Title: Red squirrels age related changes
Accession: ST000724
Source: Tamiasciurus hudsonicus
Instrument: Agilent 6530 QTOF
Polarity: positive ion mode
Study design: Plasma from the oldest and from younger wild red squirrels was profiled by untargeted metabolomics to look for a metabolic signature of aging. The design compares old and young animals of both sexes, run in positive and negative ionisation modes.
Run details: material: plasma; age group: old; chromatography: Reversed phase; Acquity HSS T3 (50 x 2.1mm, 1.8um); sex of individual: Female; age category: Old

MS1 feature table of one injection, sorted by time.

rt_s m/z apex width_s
1602 733.545 8.0e3 9
1603 850.639 4.3e3 13
1603 919.738 1.5e4 54
1603 909.769 3.4e3 25
1604 963.708 7.6e3 45
1604 866.667 5.1e3 10
1604 717.557 4.3e3 21
1604 954.744 3.6e3 3
1604 828.650 1.3e4 8
1604 662.604 8.7e3 7
1605 186.982 1.4e4 95
1605 640.622 7.6e3 7
1605 173.962 6.8e3 95
1606 945.687 9.0e3 17
1606 820.663 5.2e3 9
1606 894.729 1.3e4 42
1607 953.746 6.7e3 46
1607 923.737 3.7e3 14
1607 627.537 3.3e3 66
1607 577.520 7.6e3 6
1608 749.551 1.2e4 14
1608 927.734 6.2e3 75
1608 612.558 4.1e3 6
1608 922.760 3.4e3 21
1608 810.611 4.9e3 34
1608 889.720 4.1e3 8
1609 878.727 5.8e3 60
1609 101.965 5.7e3 95
1610 840.651 1.2e4 8
1610 970.776 4.8e3 20
1610 838.640 9.6e3 10
1610 608.599 3.9e3 8
1611 948.715 4.7e3 36
1611 630.581 6.8e3 8
1611 182.970 5.6e3 29
1611 824.650 4.3e3 8
1612 839.647 5.8e3 9
1612 567.354 3.4e3 6
1612 655.529 3.2e3 8
1612 935.748 4.1e3 28
1612 909.553 3.9e3 54
1613 99.969 1.4e4 95
1613 155.003 3.5e3 95
1613 668.538 3.3e3 6
1614 159.983 6.3e3 95
1614 944.703 3.5e3 9
1615 721.576 7.4e3 8
1616 854.720 5.4e3 27
1616 370.356 4.3e3 79
1616 900.747 3.4e3 12
1616 688.613 3.3e3 4
1616 872.758 4.6e3 40
1616 884.767 4.3e3 80
1617 696.579 6.2e3 56
1617 923.746 3.3e3 15
1617 929.740 9.8e3 49
1618 870.756 1.6e4 41
1618 369.352 1.3e4 91
1618 800.655 7.5e3 10
1618 896.764 6.7e3 52
1618 142.990 4.8e3 95
1618 924.780 4.0e3 22
1618 758.585 3.8e3 24
1618 961.702 3.4e3 43
1619 695.576 1.2e4 58
1620 839.696 7.3e3 7
1620 969.733 3.2e3 29
1621 924.784 4.0e3 19
1621 902.734 2.2e4 46
1621 811.618 3.5e3 33
1622 145.955 1.6e4 95
1622 889.726 5.3e3 33
1622 879.733 4.3e3 33
1622 850.676 3.5e3 13
1623 141.959 1.3e4 95
1623 891.723 4.3e3 24
1623 789.680 7.4e3 7
1624 787.618 4.0e3 34
1624 926.757 3.6e3 19
1624 601.341 5.8e3 6
1625 339.290 4.8e3 6
1625 330.250 3.9e3 8
1625 827.690 3.4e3 10
1626 638.573 1.5e4 7
1626 666.606 7.4e3 8
1626 921.744 4.4e3 29
1627 603.536 2.0e4 6
1627 890.714 4.0e3 5
1628 693.544 6.9e3 8
1628 721.574 5.4e3 9
1628 667.538 1.5e4 6
1631 891.714 5.2e3 7
1631 952.746 4.0e3 53
1632 420.320 8.9e3 8
1633 951.732 7.1e3 69
1633 815.696 5.1e3 8
1636 891.731 4.3e3 48
1636 890.733 3.4e3 15
1636 874.705 5.1e3 35
1637 666.610 4.0e3 10
